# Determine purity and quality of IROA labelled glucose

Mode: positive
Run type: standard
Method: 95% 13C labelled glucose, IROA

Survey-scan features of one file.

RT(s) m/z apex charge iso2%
71 115.123 4.2e5 - -
71 144.083 3.6e5 - -
71 134.081 3.0e5 - -
71 177.979 4.4e5 - -
71 188.995 4.0e5 - -
71 429.211 1.7e6 - -
71 142.039 1.6e6 - -
71 428.208 1.3e6 - -
71 289.016 6.4e5 - -
71 194.103 5.7e5 - -
71 151.049 4.1e5 - -
72 286.012 1.3e6 - -
72 81.029 6.7e5 - -
72 290.899 5.5e5 - -
72 137.090 4.2e5 - -
72 427.204 3.8e5 - -
72 131.033 1.2e6 - -
72 285.021 3.6e5 - -
72 249.066 3.2e5 - -
72 318.894 2.8e5 - -
72 174.562 3.0e5 - -
73 89.034 4.3e5 - -
73 240.002 8.4e5 - -
73 176.093 4.1e5 - -
73 311.142 3.3e5 - -
74 295.878 3.9e5 - -
74 163.035 3.6e5 - -
74 152.528 2.9e5 - -
74 267.883 3.9e5 - -
74 213.044 2.7e5 - -
74 114.967 2.6e5 - -
75 207.174 2.8e5 - -
75 417.138 2.3e5 - -
75 195.034 5.3e5 - -
75 174.031 3.2e5 - -
75 266.925 3.1e5 - -
75 190.089 2.3e5 - -
75 271.043 8.9e5 - -
75 160.969 2.7e5 - -
75 270.040 2.6e5 - -
76 118.061 1.3e6 - -
76 175.070 5.2e5 - -
76 235.109 3.9e5 - -
76 141.072 3.5e5 - -
76 194.121 2.8e5 - -
76 229.144 2.7e5 - -
76 141.964 2.4e5 - -
76 162.036 5.7e5 - -
76 319.610 3.6e5 - -
76 148.084 3.5e5 - -
76 121.526 3.3e5 - -
76 158.003 6.3e5 - -
76 235.056 5.6e5 - -
76 320.111 5.0e5 - -
76 327.596 3.7e5 - -
76 266.054 3.1e5 - -
76 146.961 2.5e5 - -
77 210.087 9.4e5 - -
77 261.946 2.9e5 - -
77 227.069 1.0e6 - -
77 130.008 7.8e5 - -
77 116.045 5.0e5 - -
77 170.973 4.0e5 - -
77 99.014 4.0e5 - -
77 148.073 3.3e5 - -
77 117.048 1.8e6 - -
77 246.128 1.6e6 - -
77 276.166 1.6e6 - -
77 273.156 1.1e6 - -
77 134.083 8.9e5 - -
77 192.077 8.4e5 - -
77 249.077 6.8e5 - -
77 163.546 5.7e5 - -
77 248.135 4.9e5 - -
77 245.125 3.9e5 - -
77 226.050 3.8e5 - -
77 269.064 3.5e5 - -
77 479.178 3.4e5 - -
77 162.527 2.7e5 - -
78 226.568 6.4e5 - -
78 129.055 6.2e5 - -
78 171.993 6.1e5 - -
78 297.129 5.3e5 - -
78 328.097 5.3e5 - -
78 154.541 5.1e5 - -
78 228.073 3.4e5 - -
78 162.967 2.5e5 - -
78 298.132 1.0e6 - -
78 193.989 7.3e5 - -
78 178.108 3.2e5 - -
78 114.967 2.7e5 - -
78 133.064 4.4e5 - -
78 116.966 3.1e5 - -
78 223.000 3.1e5 - -
78 180.116 3.0e5 - -
78 182.029 2.4e5 - -
79 120.024 1.2e6 - -
79 297.157 4.9e5 - -
79 186.956 4.2e5 - -
79 282.144 2.9e5 - -
79 151.527 2.8e5 - -
79 104.009 2.7e5 - -
79 296.153 2.4e5 - -
79 176.972 4.3e5 - -
79 291.185 3.8e5 - -
79 143.040 3.4e5 - -
79 224.114 3.2e5 - -
79 87.005 3.0e5 - -
79 280.101 2.7e5 - -
79 99.004 2.5e5 - -
79 86.097 1.3e6 - -
79 281.104 5.9e5 - -
79 224.092 3.7e5 - -
79 391.161 2.5e5 - -
79 117.103 2.4e5 - -
79 137.987 2.4e5 - -
79 156.966 2.2e5 - -
79 136.062 3.8e5 - -
79 242.124 2.9e5 - -
80 346.132 3.4e5 - -
80 175.097 2.2e5 - -
80 138.017 2.1e5 - -
80 89.045 4.4e5 - -
80 153.055 2.8e5 - -
80 213.044 2.6e5 - -
81 156.976 5.7e5 - -
81 133.064 4.1e5 - -
81 153.058 2.8e5 - -
81 114.967 2.4e5 - -
81 252.107 3.3e5 - -
81 290.044 2.5e5 - -
81 209.063 2.5e5 - -
81 147.102 2.4e5 - -
81 79.520 3.5e5 - -
81 139.075 2.3e5 - -
82 140.002 5.3e5 - -
82 141.014 3.3e5 - -
82 190.988 2.6e5 - -
82 129.959 2.3e5 - -
82 153.979 1.1e6 - -
82 175.985 9.3e5 - -
82 172.019 8.8e5 - -
82 181.993 8.3e5 - -
82 154.977 4.2e5 - -
82 280.940 4.1e5 - -
82 332.909 3.2e5 - -
82 111.026 3.1e5 - -
82 184.989 3.0e5 - -
82 142.035 2.7e5 - -
82 291.883 2.6e5 - -
82 238.128 2.6e5 - -
82 165.025 2.4e5 - -
82 214.988 1.8e6 - -
82 186.034 1.4e6 - -
82 301.031 1.2e6 - -
82 144.024 9.4e5 - -
82 311.142 8.7e5 - -
82 191.972 6.6e5 - -
82 149.961 6.5e5 - -
82 146.042 6.4e5 - -
82 192.922 5.7e5 - -
82 163.018 5.7e5 - -
82 208.005 5.6e5 - -
82 200.997 5.1e5 - -
82 309.893 4.8e5 - -
82 196.008 3.7e5 - -
82 201.998 3.3e5 - -
82 150.083 3.1e5 - -
82 148.085 3.0e5 - -
82 183.025 3.0e5 - -
82 177.956 3.0e5 - -
82 289.160 2.9e5 - -
82 187.046 2.8e5 - -
82 195.006 2.8e5 - -
82 230.124 2.7e5 - -
82 77.051 2.6e5 - -
82 302.029 2.2e5 - -
83 146.109 5.7e5 - -
83 174.549 4.6e5 - -
83 193.930 3.7e5 - -
83 158.977 3.5e5 - -
83 148.060 2.7e5 - -
83 271.150 2.7e5 - -
83 144.542 2.6e5 - -
83 200.972 2.0e6 - -
83 371.101 1.3e6 - -
83 310.139 4.4e5 - -
83 107.071 2.8e5 - -
83 254.123 2.6e5 - -
83 269.134 2.5e5 - -
83 224.044 2.0e5 - -
84 217.107 2.8e5 - -
84 336.150 2.7e5 - -
84 87.063 2.6e5 - -
84 133.064 4.8e5 - -
84 89.045 4.6e5 - -
84 111.528 4.4e5 - -
84 235.056 4.8e5 - -
84 320.111 3.6e5 - -
84 226.568 3.1e5 - -
